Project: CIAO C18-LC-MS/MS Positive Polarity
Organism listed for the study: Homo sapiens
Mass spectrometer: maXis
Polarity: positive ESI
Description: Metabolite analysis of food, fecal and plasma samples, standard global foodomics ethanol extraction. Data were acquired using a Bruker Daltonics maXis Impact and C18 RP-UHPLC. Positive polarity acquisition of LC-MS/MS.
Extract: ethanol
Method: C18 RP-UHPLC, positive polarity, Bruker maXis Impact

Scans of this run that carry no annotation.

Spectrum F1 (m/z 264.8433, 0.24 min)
81.0458 | 63
95.0596 | 30
98.9761 | 65
112.8937 | 153
113.0280 | 73
114.8910 | 111
122.0697 | 1000
123.0698 | 79
126.0382 | 48
144.0463 | 567
152.0214 | 57
162.0192 | 38
193.0994 | 33
199.1112 | 34
203.0540 | 70

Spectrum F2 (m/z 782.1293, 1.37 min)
144.0793 | 1000
145.0855 | 47
161.1046 | 115
162.1033 | 44
622.0323 | 176
623.0261 | 45

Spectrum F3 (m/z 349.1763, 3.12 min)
83.0465 | 52
123.0795 | 60
131.0574 | 68
137.0632 | 49
170.1148 | 44
188.1266 | 57
203.1075 | 50
231.1111 | 562
249.1243 | 73
291.1197 | 73
291.1555 | 80
291.2328 | 50
293.1398 | 56
349.1763 | 1000

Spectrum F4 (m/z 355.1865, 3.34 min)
86.0587 | 42
88.0751 | 59
94.0618 | 33
109.0646 | 38
112.0766 | 79
126.0907 | 53
127.0374 | 35
127.0622 | 55
128.0695 | 49
136.0779 | 51
139.0080 | 38
152.0693 | 82
154.0861 | 101
155.0676 | 33
168.1013 | 54
170.0790 | 49
181.0849 | 47
196.0963 | 97
212.1242 | 67
214.1078 | 106
232.1199 | 43
254.0642 | 33
309.1440 | 37
324.1686 | 48
325.1309 | 35
338.1622 | 51
353.2089 | 33
355.1861 | 1000

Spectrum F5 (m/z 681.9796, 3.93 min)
72.0793 | 198
123.0413 | 58
137.0567 | 75
182.0801 | 77
185.1662 | 44
201.0542 | 46
202.0602 | 55
209.0786 | 67
219.0645 | 48
307.1502 | 57
329.1509 | 59
340.1589 | 54
341.1592 | 78
347.1572 | 243
357.1529 | 58
358.8427 | 150
359.8452 | 55
363.1223 | 85
366.1620 | 56
370.1404 | 50
381.1294 | 61
504.8775 | 101
530.9030 | 64
574.8839 | 170
592.8896 | 146
593.9005 | 65
601.9680 | 49
681.9751 | 1000

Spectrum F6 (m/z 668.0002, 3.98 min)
72.0800 | 128
147.0463 | 46
164.0726 | 36
175.0342 | 36
176.1056 | 50
181.0805 | 32
209.0766 | 39
215.0646 | 38
223.0899 | 41
329.1544 | 67
337.1272 | 35
338.1369 | 51
340.1516 | 107
341.1527 | 78
343.1628 | 40
347.1602 | 118
351.1736 | 45
353.1485 | 39
358.8407 | 217
367.1349 | 42
377.9676 | 77
409.1952 | 31
419.1818 | 33
452.0105 | 72
504.8753 | 177
505.8839 | 66
578.9087 | 72
667.9990 | 1000

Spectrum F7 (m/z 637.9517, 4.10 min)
181.0819 | 30
203.0694 | 153
231.0644 | 44
249.1065 | 30
250.0609 | 67
263.0731 | 34
267.1203 | 32
291.1653 | 38
307.1528 | 33
321.1660 | 30
327.1423 | 38
329.1573 | 83
331.1624 | 286
332.1686 | 45
337.1618 | 29
358.8427 | 203
359.8503 | 33
366.1313 | 39
367.1372 | 46
374.8409 | 74
376.9671 | 75
389.9714 | 141
449.9946 | 78
516.8859 | 146
517.8847 | 29
576.8994 | 1000
577.9034 | 242
578.9020 | 28

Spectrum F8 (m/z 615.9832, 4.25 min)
123.0385 | 226
137.0566 | 302
193.0817 | 226
223.0901 | 226
251.0925 | 321
267.1168 | 218
283.1216 | 282
295.1503 | 272
297.1269 | 218
327.1461 | 220
329.1540 | 305
358.8452 | 254
362.1541 | 260
393.9633 | 236
401.9735 | 671
402.9836 | 481
413.9794 | 329
415.9717 | 252
455.9856 | 421
475.9926 | 433
477.9832 | 395
528.8799 | 449
540.0000 | 1000
542.8976 | 214
543.9025 | 517
544.9078 | 579
558.0197 | 501
615.9822 | 397

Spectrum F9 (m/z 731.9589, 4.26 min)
72.0797 | 154
209.0795 | 42
217.0840 | 26
340.1509 | 28
358.8412 | 376
359.8460 | 29
362.1700 | 28
377.9733 | 44
380.1840 | 52
401.9704 | 30
402.9869 | 33
415.1930 | 31
418.0077 | 121
504.8777 | 36
528.8780 | 28
543.9033 | 81
544.9086 | 1000
545.9131 | 201
546.9160 | 38
562.9193 | 34
615.9819 | 320
616.9825 | 73
633.9936 | 589
634.9962 | 166
636.0168 | 26
652.0042 | 662
653.0062 | 172
654.0087 | 28

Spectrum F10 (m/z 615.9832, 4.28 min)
137.0561 | 248
181.0813 | 214
193.0835 | 234
199.0741 | 323
209.0763 | 460
276.0781 | 208
295.1492 | 229
297.1282 | 219
323.1487 | 207
329.1545 | 371
331.9596 | 217
341.1627 | 275
343.1744 | 253
345.1697 | 273
353.1570 | 427
358.8436 | 554
385.1809 | 258
401.9740 | 333
402.9779 | 521
418.0042 | 490
471.2763 | 219
477.9901 | 374
528.8734 | 783
540.0093 | 1000
543.9058 | 497
544.9067 | 422
558.0112 | 472
614.3460 | 215

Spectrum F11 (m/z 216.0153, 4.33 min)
123.0788 | 35
134.0467 | 42
137.0154 | 258
138.0231 | 35
165.0107 | 522
166.0178 | 1000
167.0196 | 72
168.0146 | 41
216.0158 | 182

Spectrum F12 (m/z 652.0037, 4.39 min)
72.0802 | 172
137.0581 | 107
180.1022 | 59
195.0993 | 54
197.0806 | 44
209.0733 | 50
211.0933 | 56
217.0805 | 57
239.0908 | 48
267.1154 | 59
283.1166 | 71
305.1557 | 48
309.1325 | 54
323.1473 | 65
333.0643 | 86
337.1301 | 45
339.1456 | 102
341.1525 | 85
343.1648 | 64
349.1589 | 65
358.8383 | 91
379.1738 | 59
381.1821 | 63
403.1934 | 44
436.0180 | 146
561.9093 | 49
591.9560 | 57
652.0026 | 1000

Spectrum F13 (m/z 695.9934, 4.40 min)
72.0792 | 172
164.1057 | 53
179.0696 | 69
201.0526 | 115
209.0778 | 41
233.0812 | 143
251.0863 | 75
255.1183 | 50
267.1203 | 98
283.1137 | 43
341.1560 | 42
358.8383 | 105
362.1862 | 42
363.1584 | 43
381.1881 | 58
385.1814 | 40
387.2011 | 63
405.9649 | 46
424.1752 | 39
425.1822 | 41
445.9074 | 62
453.0121 | 58
454.0243 | 43
510.0789 | 75
606.9062 | 406
607.9060 | 89
623.9089 | 43
695.9906 | 1000

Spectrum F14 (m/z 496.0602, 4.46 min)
72.0793 | 365
123.0408 | 69
156.0625 | 70
159.0416 | 127
168.0981 | 47
214.1052 | 60
234.0672 | 119
235.0756 | 128
236.0818 | 143
237.0833 | 48
246.9227 | 198
251.1257 | 78
253.1391 | 49
264.0761 | 55
266.0551 | 82
267.1180 | 138
320.0123 | 380
321.0147 | 64
343.1619 | 64
362.9854 | 1000
363.9888 | 139
377.1345 | 45
389.0066 | 75
406.9758 | 114
432.9919 | 81
434.0593 | 331
435.0624 | 116
496.0600 | 282

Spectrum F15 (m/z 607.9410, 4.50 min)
72.0788 | 59
100.1117 | 30
123.0416 | 33
126.0910 | 38
173.0242 | 88
180.1010 | 78
223.0938 | 29
301.1522 | 73
317.1848 | 26
323.1463 | 31
325.1608 | 28
329.1496 | 52
336.1220 | 50
343.1637 | 150
344.1730 | 272
345.1728 | 64
361.1718 | 27
375.1828 | 33
417.9154 | 36
466.2347 | 60
467.2420 | 25
468.2474 | 1000
469.2509 | 216
486.2624 | 29
544.8703 | 73
593.3322 | 661
594.3383 | 112
607.9391 | 371

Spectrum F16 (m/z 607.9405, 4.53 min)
72.0793 | 55
97.0624 | 62
123.0409 | 56
180.1011 | 126
205.1294 | 75
209.0748 | 63
255.1198 | 70
267.1240 | 60
295.1400 | 59
301.1545 | 133
311.1468 | 65
317.1837 | 146
318.1898 | 65
323.1467 | 61
329.1551 | 85
343.1644 | 220
344.1722 | 286
345.1794 | 63
358.8378 | 76
466.2282 | 83
467.2392 | 80
468.2482 | 1000
469.2540 | 117
486.2553 | 67
504.8716 | 83
593.3348 | 572
594.3324 | 61
607.9378 | 193

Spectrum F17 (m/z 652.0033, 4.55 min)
72.0796 | 112
123.0401 | 21
131.0489 | 37
145.0617 | 33
176.1067 | 30
181.0856 | 27
199.0723 | 33
209.0787 | 23
217.0840 | 57
255.1156 | 21
323.1451 | 19
340.1564 | 20
341.1525 | 19
345.1493 | 18
358.8407 | 137
361.9780 | 42
362.9788 | 19
377.9703 | 46
381.1832 | 22
417.9157 | 22
488.8828 | 24
500.8802 | 21
544.9115 | 21
562.9207 | 50
589.9659 | 64
633.9954 | 27
649.9918 | 35
652.0023 | 1000

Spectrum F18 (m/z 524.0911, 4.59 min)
72.0795 | 103
123.0404 | 29
147.0425 | 41
175.0371 | 30
180.1021 | 31
187.0722 | 30
191.0318 | 36
215.0669 | 31
246.9227 | 830
247.9269 | 67
264.0775 | 40
265.0473 | 71
266.0562 | 1000
267.0602 | 143
267.1170 | 37
268.0583 | 26
279.0642 | 27
279.1158 | 27
280.0692 | 27
295.1154 | 35
295.1476 | 29
390.9867 | 24
392.9584 | 197
393.9599 | 25
435.0071 | 674
436.0094 | 165
506.0750 | 26
524.0879 | 229

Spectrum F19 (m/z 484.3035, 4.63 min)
97.0676 | 82
123.0468 | 168
123.0844 | 96
126.0986 | 71
139.0099 | 73
175.0386 | 81
180.1104 | 277
181.0894 | 123
189.0491 | 99
193.0923 | 102
197.0878 | 69
209.0880 | 214
211.1056 | 125
223.1058 | 108
225.0826 | 79
237.1198 | 217
255.1300 | 97
265.1149 | 115
267.1348 | 142
269.1470 | 83
281.1493 | 75
283.1265 | 89
295.1717 | 84
345.1595 | 186
358.2049 | 80
359.2127 | 1000
360.2186 | 190
484.3007 | 340

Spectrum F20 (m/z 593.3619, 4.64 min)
343.1815 | 491
344.1887 | 1000
345.1925 | 198
346.1951 | 26
468.2715 | 219
469.2780 | 185
470.2827 | 57
593.3614 | 364

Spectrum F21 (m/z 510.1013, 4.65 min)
72.0830 | 299
95.0519 | 87
123.0832 | 91
131.0542 | 103
173.0637 | 118
195.1091 | 72
197.0888 | 62
201.0602 | 181
209.0866 | 122
223.1067 | 122
234.0757 | 77
237.1218 | 63
239.1440 | 59
246.9332 | 349
265.1139 | 65
267.1249 | 123
269.1505 | 61
281.1422 | 85
290.9632 | 60
292.0327 | 72
293.1533 | 61
295.1302 | 80
295.1656 | 109
296.1667 | 61
421.0134 | 815
422.0168 | 198
447.0318 | 88
510.1013 | 1000

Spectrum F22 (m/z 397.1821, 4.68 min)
72.0798 | 73
121.0270 | 1000
122.0308 | 103
137.0543 | 36
147.0397 | 24
177.1225 | 26
187.0745 | 25
193.0810 | 24
195.0961 | 24
207.0968 | 42
209.0756 | 149
223.0912 | 22
237.1101 | 24
239.0898 | 21
265.1429 | 22
282.1446 | 21
383.1264 | 24
395.2368 | 23
397.1851 | 32

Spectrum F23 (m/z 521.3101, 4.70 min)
246.9232 | 102
249.0530 | 30
264.0769 | 125
266.0561 | 22
271.1424 | 411
272.1502 | 1000
273.1543 | 187
390.9810 | 78
396.2269 | 288
397.2319 | 131
398.2390 | 40
462.0554 | 31
521.3103 | 319

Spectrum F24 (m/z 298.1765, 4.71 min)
83.0827 | 363
109.0599 | 112
111.0775 | 122
123.0772 | 186
124.0761 | 261
126.0892 | 530
127.0921 | 137
131.0826 | 107
134.0904 | 137
137.0953 | 232
139.0062 | 207
139.0691 | 108
152.0685 | 221
166.0849 | 544
178.0881 | 164
180.1019 | 197
197.1048 | 148
211.1228 | 241
212.1276 | 308
213.1371 | 427
225.1375 | 229
227.1497 | 167
270.1364 | 107
272.1504 | 295
283.1437 | 144
285.1581 | 1000
286.1633 | 182
296.1169 | 109

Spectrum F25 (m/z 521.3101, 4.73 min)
72.0789 | 26
126.0895 | 27
164.0689 | 65
213.1361 | 22
246.9239 | 252
249.0539 | 29
264.0768 | 126
265.0811 | 21
266.0563 | 30
271.1426 | 346
272.1502 | 1000
273.1548 | 226
274.1573 | 34
390.9795 | 91
396.0832 | 68
396.2259 | 350
397.2318 | 159
398.2364 | 62
435.0032 | 36
462.0517 | 37
521.3101 | 345

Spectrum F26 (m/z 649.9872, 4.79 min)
72.0807 | 112
123.0406 | 148
123.0783 | 83
137.0553 | 124
139.0100 | 85
179.0646 | 87
180.1005 | 93
181.0848 | 136
197.0792 | 161
209.0781 | 155
211.0890 | 105
255.1200 | 118
265.0498 | 465
266.0538 | 89
329.1543 | 136
337.1271 | 106
345.1506 | 121
359.1664 | 93
369.1817 | 121
372.8191 | 1000
379.1800 | 89
391.9506 | 653
392.9547 | 154
403.1872 | 85
560.9022 | 535
561.9025 | 104
647.3464 | 116
649.9891 | 625

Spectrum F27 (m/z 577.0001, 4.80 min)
197.0757 | 50
246.9234 | 1000
247.9262 | 66
262.0622 | 66
263.0665 | 57
264.0769 | 313
265.0486 | 59
266.0552 | 262
275.0713 | 77
290.9495 | 305
291.0625 | 68
291.9526 | 42
292.0713 | 164
293.0789 | 87
309.0731 | 87
310.0822 | 507
311.0855 | 69
370.9063 | 858
371.9081 | 76
372.9052 | 64
390.0390 | 292
391.0426 | 62
436.9865 | 80
479.0338 | 242
480.0364 | 77
516.9451 | 55
558.9894 | 220
559.9918 | 81

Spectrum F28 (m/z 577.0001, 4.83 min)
147.0426 | 72
153.0224 | 46
246.9230 | 1000
247.9247 | 53
255.1185 | 46
262.0594 | 58
263.0657 | 55
264.0754 | 373
266.0564 | 243
275.0650 | 64
283.1125 | 53
290.9494 | 365
291.0688 | 102
292.0717 | 166
293.0796 | 51
297.1313 | 50
309.0737 | 58
310.0807 | 427
311.0860 | 100
370.9057 | 914
371.9079 | 87
372.9031 | 56
390.0371 | 166
391.0399 | 73
436.9897 | 52
479.0335 | 217
480.0294 | 69
558.9894 | 238

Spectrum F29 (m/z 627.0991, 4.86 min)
72.0794 | 148
123.0403 | 48
180.1006 | 123
181.0854 | 40
182.1166 | 58
187.0767 | 39
197.0758 | 41
209.0765 | 53
246.9228 | 886
247.9268 | 86
303.1690 | 336
304.1696 | 41
305.1850 | 41
309.1309 | 40
317.9973 | 81
321.1306 | 40
323.1465 | 39
325.1574 | 42
329.1777 | 89
367.1749 | 38
381.1782 | 37
479.9955 | 44
502.2550 | 47
542.0036 | 86
623.0279 | 100
624.0335 | 1000
625.0356 | 135
627.1011 | 266

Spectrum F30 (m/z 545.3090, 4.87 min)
123.0386 | 39
126.0911 | 24
137.0549 | 28
180.1002 | 43
181.0811 | 43
195.0993 | 33
209.0761 | 53
225.1361 | 32
246.9222 | 50
255.1191 | 22
255.1466 | 32
271.1448 | 150
272.1502 | 409
273.1530 | 58
283.1112 | 36
297.1576 | 390
298.1654 | 920
299.1703 | 167
329.1835 | 75
379.2026 | 27
406.2085 | 41
420.2265 | 41
421.2336 | 313
422.2411 | 1000
423.2462 | 195
424.2490 | 27
542.6362 | 31
545.3132 | 68

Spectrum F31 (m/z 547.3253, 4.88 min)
123.0390 | 49
126.0881 | 49
180.0996 | 56
181.0817 | 55
195.0989 | 52
197.0751 | 61
209.0810 | 49
225.1370 | 51
255.1171 | 47
255.1467 | 50
267.1211 | 45
271.1443 | 149
272.1506 | 470
273.1521 | 53
283.1150 | 47
297.1593 | 434
298.1658 | 1000
299.1687 | 265
300.1720 | 47
329.1820 | 56
406.2140 | 46
420.2238 | 73
421.2346 | 295
422.2419 | 967
423.2461 | 296
424.2491 | 59
545.3091 | 97
547.3274 | 875

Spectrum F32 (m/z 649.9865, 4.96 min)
72.0796 | 158
73.0834 | 7
159.0786 | 13
164.1054 | 32
187.0736 | 296
188.0770 | 32
192.1016 | 9
215.0707 | 7
358.8395 | 14
372.8205 | 13
378.1687 | 63
379.1694 | 14
384.8566 | 11
399.9901 | 8
400.8516 | 12
407.0113 | 16
417.9147 | 52
419.0116 | 8
445.9112 | 13
464.0703 | 46
465.0738 | 11
500.8816 | 13
526.8954 | 21
560.9025 | 151
561.9055 | 30
586.9194 | 26
631.9749 | 21
649.9866 | 1000

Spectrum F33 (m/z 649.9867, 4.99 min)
72.0789 | 109
123.0393 | 11
159.0797 | 18
164.1054 | 36
187.0735 | 241
188.0768 | 30
195.0965 | 10
197.0761 | 12
209.0762 | 13
358.8389 | 14
372.8177 | 20
378.1673 | 70
379.1729 | 19
399.9974 | 10
400.8494 | 12
407.0115 | 12
417.9114 | 44
419.0216 | 10
445.9116 | 10
464.0673 | 34
500.8792 | 14
526.8951 | 15
560.9018 | 138
561.9040 | 39
586.9182 | 16
631.9832 | 16
647.9706 | 16
649.9852 | 1000

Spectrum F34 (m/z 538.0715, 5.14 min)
100.1110 | 182
175.0377 | 34
246.9242 | 90
272.9398 | 94
536.0922 | 1000

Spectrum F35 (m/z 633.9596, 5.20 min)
72.0799 | 77
175.0382 | 72
331.1637 | 37
372.8219 | 1000
373.8258 | 82
398.8393 | 86
544.8761 | 100
545.8817 | 26
562.8852 | 69
633.9582 | 316

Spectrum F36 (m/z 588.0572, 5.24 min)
72.0800 | 86
111.0767 | 40
123.0413 | 65
137.0564 | 51
181.0849 | 46
195.0989 | 58
197.0789 | 56
209.0754 | 81
211.0904 | 39
246.9256 | 346
247.9258 | 50
249.0554 | 70
250.0625 | 521
251.0644 | 88
255.1210 | 53
297.1252 | 45
376.9679 | 179
419.0150 | 1000
420.0167 | 179
437.0287 | 41
464.2191 | 110
465.2235 | 44
466.2310 | 37
490.0891 | 507
491.0894 | 90
508.1013 | 395
509.1027 | 183
558.0217 | 54

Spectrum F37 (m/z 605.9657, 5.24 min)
89.0585 | 48
123.0409 | 75
123.0794 | 48
133.0861 | 47
137.0580 | 88
148.0779 | 102
166.0853 | 306
168.1004 | 144
180.0996 | 93
181.0838 | 87
195.0983 | 51
197.0793 | 111
249.0548 | 442
250.0581 | 106
267.1219 | 66
273.1584 | 57
275.1738 | 69
291.1654 | 70
293.1899 | 84
301.1561 | 79
325.1643 | 59
372.8232 | 1000
373.8226 | 59
375.9604 | 448
376.9655 | 49
530.0811 | 102
544.9114 | 485
545.9158 | 95

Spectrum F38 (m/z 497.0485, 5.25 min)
123.0406 | 47
181.0816 | 30
187.0739 | 41
209.0774 | 39
236.0844 | 37
238.0601 | 62
246.9257 | 1000
247.9300 | 71
248.0475 | 25
262.0629 | 50
263.0723 | 64
264.0772 | 168
265.0493 | 121
266.0578 | 550
267.0615 | 103
275.0740 | 59
290.9518 | 660
291.0645 | 63
291.9565 | 87
292.0742 | 66
309.0793 | 88
310.0836 | 298
311.0892 | 44
323.0946 | 41
392.9641 | 66
436.9888 | 28
479.0345 | 149
480.0349 | 38

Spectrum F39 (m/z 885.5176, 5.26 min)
123.0416 | 13
137.0550 | 20
181.0844 | 12
207.0981 | 13
209.0790 | 16
267.1246 | 12
269.1380 | 12
271.1143 | 16
343.1650 | 72
344.1702 | 18
466.2386 | 14
468.2465 | 24
469.2492 | 15
508.1050 | 12
593.3369 | 17
633.3327 | 31
634.3330 | 34
635.3431 | 39
686.3975 | 26
758.4139 | 33
759.4269 | 55
760.4304 | 139
761.4364 | 73
762.4401 | 15
881.4868 | 31
882.4911 | 79
883.5004 | 331
885.5167 | 1000

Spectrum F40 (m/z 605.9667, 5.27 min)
108.0815 | 139
123.0404 | 187
148.0756 | 373
150.0900 | 137
166.0867 | 1000
168.1009 | 528
169.0843 | 85
195.0968 | 89
197.0800 | 198
209.0787 | 100
211.0914 | 103
237.1065 | 92
249.0550 | 389
251.1273 | 90
255.1218 | 148
273.1601 | 137
275.1771 | 240
281.1386 | 124
291.1712 | 301
293.1840 | 210
329.1544 | 115
372.8233 | 827
375.9592 | 373
484.2507 | 113
530.0799 | 109
544.9130 | 202
550.1036 | 100
603.3103 | 90

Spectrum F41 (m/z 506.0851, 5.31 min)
97.0651 | 24
122.0948 | 49
123.0398 | 35
123.0798 | 45
126.0916 | 37
137.0595 | 25
148.0752 | 24
164.0725 | 28
166.0864 | 966
167.0904 | 208
171.0818 | 42
209.0772 | 31
246.9252 | 1000
247.9271 | 67
250.0628 | 141
251.0717 | 27
272.9419 | 35
291.1711 | 43
304.9294 | 49
322.0855 | 32
331.1124 | 47
364.0890 | 25
419.0163 | 158
435.0084 | 31
436.0162 | 27
447.1740 | 38
448.1754 | 25
506.0860 | 61

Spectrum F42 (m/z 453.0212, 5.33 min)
147.0435 | 27
180.1019 | 33
193.0844 | 25
209.0780 | 34
221.0589 | 20
238.0626 | 75
246.9256 | 1000
247.9285 | 50
265.0499 | 64
266.0580 | 995
267.0609 | 154
267.1213 | 28
392.9645 | 65
435.0101 | 79
436.0148 | 22

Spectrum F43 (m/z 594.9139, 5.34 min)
89.0593 | 93
123.0409 | 43
123.0792 | 64
133.0863 | 90
144.0750 | 48
147.0418 | 43
165.0923 | 46
166.0876 | 76
168.1017 | 78
177.1111 | 66
180.1022 | 421
181.1040 | 58
209.0776 | 55
237.1121 | 59
246.9250 | 40
265.0493 | 178
279.0655 | 49
287.1762 | 44
303.1692 | 72
305.1869 | 263
306.1909 | 41
345.1813 | 45
372.8219 | 1000
373.8281 | 76
391.9591 | 105
430.2729 | 210
470.2610 | 59
593.3231 | 55

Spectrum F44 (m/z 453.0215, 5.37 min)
72.0809 | 47
113.0592 | 37
123.0416 | 49
123.0816 | 44
125.0960 | 32
139.0745 | 27
144.0785 | 39
159.0440 | 278
160.0464 | 39
163.1125 | 26
180.1020 | 74
209.0784 | 68
223.0960 | 37
235.1295 | 39
237.1062 | 40
246.9248 | 1000
247.9289 | 101
265.0499 | 45
266.0572 | 510
267.0598 | 58
267.1223 | 45
279.1189 | 35
295.1558 | 27
378.9818 | 640
379.9869 | 125
450.0584 | 97
451.0594 | 28
451.2693 | 34

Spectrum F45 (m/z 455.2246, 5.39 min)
123.0405 | 194
123.0794 | 92
137.0546 | 89
137.0961 | 95
177.0910 | 75
180.0980 | 123
181.0829 | 211
191.0639 | 56
193.0841 | 59
195.0955 | 62
197.0771 | 89
209.0783 | 125
223.0925 | 131
235.1293 | 81
237.1082 | 89
238.0581 | 61
246.9241 | 717
247.9320 | 62
251.0863 | 57
251.1203 | 98
253.1053 | 56
255.1188 | 56
266.0577 | 1000
267.0584 | 161
267.1202 | 124
269.1354 | 79
380.9957 | 71
455.2253 | 447

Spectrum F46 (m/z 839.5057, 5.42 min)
137.0545 | 46
181.0814 | 51
194.1152 | 69
197.0761 | 46
211.0889 | 62
297.1620 | 84
298.1664 | 140
303.1678 | 43
319.1997 | 46
420.2253 | 118
421.2347 | 58
422.2433 | 405
423.2471 | 184
424.2579 | 64
521.3145 | 88
545.3101 | 294
546.3157 | 137
547.3276 | 913
548.3319 | 349
549.3363 | 65
589.3374 | 105
590.3437 | 117
591.3483 | 42
714.4216 | 112
715.4341 | 128
716.4418 | 56
837.4920 | 217
839.5048 | 1000

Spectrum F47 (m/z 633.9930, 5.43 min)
72.0796 | 153
131.0477 | 70
133.0844 | 27
171.0788 | 45
173.0941 | 39
175.0376 | 81
199.0739 | 39
247.0742 | 31
249.0531 | 491
250.0574 | 61
291.0970 | 30
372.8204 | 1000
373.8238 | 83
374.9483 | 78
375.9577 | 646
376.9615 | 113
398.8350 | 26
418.0045 | 21
502.8602 | 46
544.9087 | 895
545.9118 | 166
546.9130 | 26
562.9176 | 52
633.9926 | 512

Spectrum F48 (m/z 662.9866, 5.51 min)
97.0639 | 134
100.1105 | 401
101.1139 | 100
123.0395 | 242
133.0841 | 306
137.0560 | 167
144.0755 | 110
177.1134 | 115
181.0810 | 124
183.0592 | 121
189.0435 | 107
197.0774 | 343
209.0766 | 132
211.0890 | 187
223.0898 | 101
240.1084 | 112
262.1189 | 142
267.1167 | 170
271.1132 | 107
279.1138 | 126
316.1544 | 101
321.1175 | 107
329.1532 | 145
341.1523 | 123
351.1710 | 104
398.8352 | 371
661.3162 | 159
662.9899 | 1000

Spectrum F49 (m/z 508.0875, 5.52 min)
72.0787 | 66
73.0247 | 60
80.0535 | 34
89.0575 | 47
113.0563 | 52
123.0775 | 58
137.0537 | 40
150.0874 | 33
168.1005 | 35
175.0312 | 67
177.1094 | 45
209.0713 | 44
217.0796 | 119
235.0712 | 40
246.9196 | 1000
247.9257 | 66
250.0609 | 43
251.0794 | 35
253.1014 | 35
263.0634 | 67
267.1135 | 50
276.0716 | 53
279.1163 | 38
304.9258 | 174
307.0543 | 45
437.0141 | 500
438.0190 | 127
508.0887 | 63

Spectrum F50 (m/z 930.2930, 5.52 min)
80.0551 | 58
87.0413 | 97
89.0568 | 285
102.0648 | 172
113.0563 | 89
117.0871 | 85
123.0379 | 93
124.0769 | 346
131.0649 | 81
133.0826 | 1000
134.0840 | 57
144.0732 | 186
146.0903 | 188
155.0947 | 155
159.0981 | 91
166.0850 | 134
168.1022 | 66
175.0893 | 92
177.1066 | 520
188.0991 | 112
190.1171 | 56
197.0740 | 58
199.1188 | 78
221.1337 | 106
254.1331 | 59
255.1149 | 61
265.1561 | 61
533.2516 | 62

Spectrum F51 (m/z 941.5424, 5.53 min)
80.0516 | 94
87.0408 | 163
89.0566 | 560
102.0657 | 196
113.0568 | 111
117.0869 | 92
123.0768 | 68
124.0772 | 298
131.0688 | 88
133.0823 | 1000
144.0707 | 106
146.0903 | 325
155.0955 | 141
157.0772 | 73
166.0849 | 166
168.1042 | 128
175.0902 | 123
177.1071 | 544
188.0983 | 135
199.1187 | 120
209.0740 | 68
210.1105 | 99
212.1277 | 78
221.1328 | 148
243.1425 | 64
253.0967 | 63
265.1567 | 62
939.4692 | 64
